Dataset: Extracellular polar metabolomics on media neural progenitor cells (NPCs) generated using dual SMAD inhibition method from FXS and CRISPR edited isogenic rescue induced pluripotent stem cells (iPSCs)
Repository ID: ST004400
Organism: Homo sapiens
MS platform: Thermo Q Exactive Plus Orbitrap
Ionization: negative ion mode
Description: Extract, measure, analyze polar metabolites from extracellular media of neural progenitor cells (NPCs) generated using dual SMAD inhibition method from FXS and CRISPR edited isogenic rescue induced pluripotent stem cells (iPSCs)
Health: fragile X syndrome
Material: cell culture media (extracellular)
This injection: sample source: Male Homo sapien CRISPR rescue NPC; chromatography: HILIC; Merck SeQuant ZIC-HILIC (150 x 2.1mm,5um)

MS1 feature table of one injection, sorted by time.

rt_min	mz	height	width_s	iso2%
2.18	329.234	1.1e5	13	-
2.18	141.091	7.5e4	9	-
2.18	155.070	6.0e4	6	-
2.18	277.018	1.7e5	9	-
2.23	116.024	3.9e5	23	-
2.23	134.071	3.3e5	69	-
2.23	120.019	2.8e5	53	-
2.23	301.145	2.6e5	10	-
2.23	155.035	2.5e5	6	-
2.23	178.061	2.1e5	40	-
2.23	151.061	1.7e5	52	-
2.23	177.041	1.6e5	23	-
2.23	224.094	1.6e5	13	-
2.23	94.040	1.5e5	17	-
2.23	137.046	1.4e5	6	-
2.23	218.068	1.3e5	90	-
2.23	115.029	1.2e5	49	-
2.23	163.075	1.2e5	12	-
2.23	178.073	1.1e5	12	-
2.23	212.057	1.1e5	100	-
2.23	147.055	1.1e5	120	-
2.23	180.077	9.1e4	14	-
2.23	155.045	7.8e4	19	-
2.23	160.070	7.8e4	6	-
2.23	226.084	7.1e4	4	-
2.23	154.061	7.1e4	9	-
2.23	133.991	6.4e4	14	-
2.23	151.070	6.4e4	14	-
2.23	294.111	6.1e4	6	-
2.23	241.120	6.0e4	6	-
2.23	271.131	5.6e4	12	-
2.23	375.182	3.7e5	10	-
2.23	351.034	2.0e5	9	-
2.25	187.006	1.3e5	10	-
2.25	251.092	1.0e5	7	-
2.25	345.207	6.0e4	7	-
2.25	343.132	5.5e4	7	-
2.27	143.070	8.1e4	37	-
2.28	221.104	8.7e4	9	-
2.30	140.071	7.7e4	7	-
2.30	94.976	7.0e4	6	-
2.30	149.993	6.7e4	9	-
2.30	103.002	5.5e4	7	-
2.32	415.140	9.7e4	7	-
2.32	136.990	7.8e4	20	-
2.32	154.983	7.6e4	9	-
2.32	399.109	6.8e4	9	-
2.32	216.052	5.6e4	6	-
2.35	129.091	4.6e5	14	-
2.35	115.075	3.3e5	123	-
2.35	171.102	2.3e5	22	-
2.35	195.905	1.2e5	10	-
2.35	132.867	7.1e4	9	-
2.37	171.048	1.8e5	7	-
2.37	139.006	1.0e5	25	-
2.37	228.160	8.8e4	6	-
2.37	205.036	8.0e4	6	-
2.37	170.081	6.3e4	9	-
2.37	231.124	1.0e5	6	-
2.39	158.046	3.4e5	10	-
2.39	199.073	1.7e5	11	-
2.39	215.093	1.5e5	9	-
2.39	199.062	1.5e5	12	-
2.39	115.014	1.1e5	6	-
2.39	172.051	1.1e5	10	-
2.39	93.045	9.4e4	4	-
2.39	206.032	9.3e4	6	-
2.39	149.071	9.2e4	17	-
2.39	100.998	8.8e4	9	-
2.39	411.090	8.5e4	12	-
2.39	137.046	8.0e4	7	-
2.39	104.024	8.0e4	10	-
2.39	160.070	7.9e4	7	-
2.39	105.018	7.6e4	12	-
2.39	220.084	7.4e4	3	-
2.39	137.071	6.6e4	7	-
2.39	84.019	6.4e4	10	-
2.39	215.068	5.5e4	7	-
2.40	285.126	5.0e5	5	-
2.40	236.093	7.2e4	10	-
2.42	230.013	4.7e5	7	-
2.42	213.089	4.5e5	10	-
2.42	119.060	3.0e5	10	-
2.42	200.094	2.9e5	10	-
2.42	186.022	2.5e5	11	-
2.42	230.104	1.8e5	5	-
2.42	131.059	1.8e5	9	-
2.42	197.082	1.8e5	7	-
2.42	229.084	1.7e5	4	-
2.42	199.006	1.5e5	10	-
2.42	100.021	1.4e5	6	-
2.42	182.046	1.3e5	9	-
2.42	170.046	1.2e5	10	-
2.42	144.011	1.2e5	6	-
2.42	180.077	1.0e5	9	-
2.42	157.086	1.0e5	49	-
2.42	218.104	1.0e5	21	-
2.42	227.068	9.2e4	4	-
2.42	85.064	8.8e4	7	-
2.42	119.043	8.2e4	9	-
2.42	153.066	7.9e4	11	-
2.42	253.121	7.8e4	9	-
2.42	149.060	7.7e4	6	-
2.42	235.073	7.1e4	4	-
2.42	281.116	6.4e4	4	-
2.42	255.135	6.3e4	7	-
2.42	268.095	6.3e4	10	-
2.42	238.094	5.8e4	4	-
2.42	189.089	5.5e4	9	-
2.42	283.131	5.4e4	4	-
2.44	116.901	2.4e5	7	-
2.44	148.039	8.5e4	17	-
2.47	118.898	3.4e5	6	-
2.47	92.927	1.8e5	7	-
2.47	144.066	9.3e4	9	-
2.47	126.027	7.3e4	9	-
2.47	328.792	5.9e4	3	-
2.49	93.033	6.8e5	29	-
2.49	226.891	4.1e5	11	-
2.49	94.924	1.4e5	6	-
2.49	324.798	1.3e5	7	-
2.49	118.944	1.2e5	10	-
2.49	108.901	1.0e5	6	-
2.49	412.840	1.0e5	8	-
2.49	162.959	9.7e4	24	-
2.49	138.055	6.8e4	10	-
2.49	80.010	6.1e4	6	-
2.49	334.862	1.1e5	9	-
2.51	118.899	3.3e5	10	-
2.51	153.041	1.3e5	6	-
2.51	127.039	1.1e5	36	-
2.51	162.885	1.0e5	7	-
2.51	109.028	1.0e5	86	-
2.51	326.795	9.0e4	9	-
2.51	414.836	8.7e4	10	36
2.51	322.801	7.5e4	6	-
2.51	338.856	6.3e4	7	-
2.51	97.180	5.6e4	9	-
2.54	174.954	3.6e5	39	-
2.54	118.899	2.7e5	6	-
2.54	336.859	1.5e5	10	-
2.54	118.861	1.2e5	11	-
2.54	174.961	9.1e4	33	-
2.56	80.915	1.0e5	13	-
2.56	134.006	1.0e5	16	-
2.56	90.970	8.0e4	47	-
2.56	169.061	6.4e4	7	-
2.58	78.917	9.2e4	11	-
2.58	171.011	8.0e4	13	-
2.58	187.098	6.9e4	10	-
2.61	191.093	1.8e5	39	-
2.61	100.998	1.2e5	26	-
2.61	135.038	9.6e4	10	-
2.61	117.045	8.5e4	9	-
2.61	118.004	7.2e4	9	-
2.61	84.027	7.1e4	7	-
2.61	187.073	6.9e4	16	-
2.61	155.045	6.9e4	32	-
2.61	178.072	6.7e4	19	-
2.61	149.082	6.5e4	6	-
2.61	215.056	6.0e4	13	-
2.61	150.055	5.9e4	21	-
2.61	164.065	5.6e4	6	-
2.63	124.990	1.4e5	10	-
2.63	137.023	1.2e5	118	-
2.63	115.014	9.2e4	6	-
2.63	134.972	9.1e4	26	-
2.63	111.044	6.3e4	7	-
2.63	221.068	5.4e4	10	-
2.66	140.950	7.4e4	16	-
2.66	343.064	5.5e4	27	-
2.68	371.060	6.5e5	13	-
2.68	74.990	2.8e5	13	-
2.68	181.036	5.8e4	6	-
2.70	181.991	2.5e5	11	-
2.70	168.049	7.8e4	37	-
2.70	164.071	6.6e4	17	-
2.71	372.063	1.3e5	14	-
2.73	131.035	6.4e5	9	-
2.73	173.957	5.1e5	40	-
2.73	195.905	1.6e5	138	-
2.73	272.883	1.2e5	120	-
2.73	184.991	7.3e4	7	-
2.73	170.081	7.2e4	9	-
2.73	206.046	6.8e4	13	-
2.73	106.044	6.8e4	9	-
2.73	193.017	5.9e4	12	-
2.75	113.023	6.6e5	223	-
2.75	129.038	7.7e4	20	-
2.75	144.066	7.5e4	34	-
2.75	190.062	7.3e4	11	-
2.75	93.044	6.9e4	13	-
2.75	117.054	6.2e4	6	-
2.75	92.974	5.4e4	7	-
2.78	310.902	2.4e5	33	-
2.78	233.924	1.7e5	34	-
2.78	178.073	9.1e4	24	-
2.78	84.019	7.4e4	27	-
2.78	209.045	5.6e4	7	-
2.78	187.081	5.6e4	7	-
